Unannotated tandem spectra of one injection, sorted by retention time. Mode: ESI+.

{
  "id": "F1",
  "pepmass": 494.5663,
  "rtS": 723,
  "moz": [158.962, 160.968, 178.805, 220.947, 226.952, 227.951, 242.285, 270.283, 270.314, 271.274, 294.943, 298.314, 304.863, 327.315, 339.186, 352.893, 357.903, 358.169, 359.197, 360.334, 362.927, 365.303, 386.995, 411.118, 413.267, 426.297, 430.915, 452.203, 452.476, 464.275, 472.189, 489.803, 491.430, 494.565],
  "h": [22, 12, 12, 12, 171, 11, 18, 13, 12, 11, 19, 12, 11, 14, 11, 11, 14, 10, 12, 12, 46, 11, 13, 11, 11, 12, 14, 14, 30, 16, 11, 12, 24, 999]
}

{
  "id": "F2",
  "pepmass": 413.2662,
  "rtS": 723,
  "moz": [93.073, 158.970, 167.064, 171.015, 275.915, 297.823, 301.156, 301.219, 345.238, 368.864, 371.159, 372.162, 391.183, 395.378, 411.086, 411.275, 411.306, 413.267],
  "h": [67, 76, 93, 83, 82, 78, 87, 106, 78, 89, 54, 83, 85, 83, 72, 67, 115, 999]
}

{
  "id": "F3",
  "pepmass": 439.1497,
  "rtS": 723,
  "moz": [123.038, 149.022, 166.009, 301.139, 301.170, 301.212, 302.217, 302.972, 315.160, 349.310, 357.999, 369.205, 371.160, 372.171, 373.149, 380.412, 403.267, 406.218, 416.242, 437.191, 437.238, 437.293, 437.417, 439.149],
  "h": [131, 128, 128, 115, 118, 96, 115, 160, 157, 166, 160, 150, 999, 234, 112, 131, 135, 150, 131, 237, 199, 141, 138, 237]
}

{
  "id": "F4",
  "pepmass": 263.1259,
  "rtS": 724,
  "moz": [180.994, 240.099, 242.872, 261.130, 261.176, 263.124],
  "h": [81, 120, 81, 512, 68, 999]
}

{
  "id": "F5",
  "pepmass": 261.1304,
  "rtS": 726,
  "moz": [169.789, 178.983, 180.980, 180.999, 183.829, 199.252, 213.010, 243.881, 259.022, 259.119, 261.129],
  "h": [125, 171, 125, 109, 101, 135, 101, 96, 176, 99, 999]
}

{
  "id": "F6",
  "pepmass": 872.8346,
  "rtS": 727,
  "moz": [158.963, 195.061, 200.146, 219.132, 219.996, 226.951, 227.920, 231.195, 243.934, 251.205, 309.131, 317.908, 361.900, 362.925, 430.912, 431.912, 498.932, 516.884, 519.339, 528.869, 566.881, 634.881, 637.991, 697.492, 702.872, 705.704, 711.112, 712.509, 736.834, 770.870, 774.610, 804.869, 833.281, 838.825, 870.569, 870.612],
  "h": [100, 81, 102, 109, 89, 999, 85, 94, 81, 85, 96, 92, 131, 451, 292, 113, 83, 94, 98, 87, 137, 273, 89, 85, 203, 87, 107, 94, 129, 222, 85, 100, 85, 85, 129, 94]
}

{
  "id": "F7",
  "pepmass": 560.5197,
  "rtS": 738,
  "moz": [81.928, 158.964, 204.917, 215.266, 218.925, 226.953, 266.071, 271.897, 289.908, 371.168, 404.927, 424.909, 425.890, 435.488, 447.951, 492.550, 493.861, 502.885, 526.322, 535.653, 558.444, 558.566, 560.520],
  "h": [188, 235, 267, 216, 235, 488, 263, 188, 221, 169, 192, 235, 169, 192, 169, 174, 174, 202, 183, 239, 145, 347, 999]
}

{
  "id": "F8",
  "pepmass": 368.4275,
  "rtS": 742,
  "moz": [252.880, 299.017, 301.210, 302.215, 305.981, 309.167, 323.146, 324.322, 325.324, 329.244, 366.134, 366.766],
  "h": [471, 284, 999, 309, 284, 357, 325, 658, 333, 666, 349, 292]
}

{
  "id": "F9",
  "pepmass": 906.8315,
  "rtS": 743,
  "moz": [146.135, 158.979, 216.943, 223.952, 226.974, 242.946, 294.971, 307.170, 349.307, 353.321, 362.962, 386.286, 429.077, 430.956, 488.910, 492.273, 498.953, 566.945, 567.953, 568.245, 576.588, 577.596, 634.938, 702.933, 703.927, 704.931, 709.659, 770.939, 771.051, 772.937, 772.980, 838.927, 872.921, 881.025, 903.690, 903.830],
  "h": [43, 79, 49, 48, 999, 51, 177, 43, 46, 44, 424, 49, 46, 276, 47, 54, 175, 310, 47, 47, 76, 44, 451, 194, 69, 55, 51, 254, 43, 66, 58, 146, 46, 46, 46, 44]
}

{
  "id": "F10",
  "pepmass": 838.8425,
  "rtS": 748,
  "moz": [90.981, 141.866, 158.963, 215.170, 226.951, 227.954, 247.885, 294.941, 352.905, 354.889, 362.930, 369.201, 404.080, 414.223, 430.917, 437.197, 438.189, 498.900, 499.912, 500.892, 506.862, 566.891, 567.010, 567.891, 634.880, 635.883, 702.868, 703.871, 711.123, 770.857, 774.506, 774.661, 776.616, 808.334, 836.726, 838.831],
  "h": [44, 51, 233, 49, 999, 86, 42, 78, 48, 40, 171, 46, 47, 43, 460, 40, 42, 208, 76, 43, 41, 546, 49, 56, 283, 89, 426, 110, 72, 158, 40, 48, 44, 40, 55, 79]
}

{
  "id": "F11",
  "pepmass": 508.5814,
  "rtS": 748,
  "moz": [158.975, 226.897, 226.945, 238.901, 254.283, 276.928, 282.313, 304.127, 368.211, 371.043, 371.168, 379.904, 393.198, 439.147, 440.180, 442.310, 488.700, 505.031, 505.463, 505.517, 506.444, 506.508, 506.567, 508.581],
  "h": [64, 77, 59, 60, 67, 59, 69, 74, 55, 69, 124, 59, 64, 52, 74, 77, 62, 86, 86, 50, 116, 65, 99, 999]
}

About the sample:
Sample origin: Cyanobacteria
MS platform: maXis
Preparation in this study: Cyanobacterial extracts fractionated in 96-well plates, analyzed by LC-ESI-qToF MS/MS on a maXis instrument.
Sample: method: LC-ESI-qToF MS/MS, maXis
Dataset: Cyanobacteria
Accession: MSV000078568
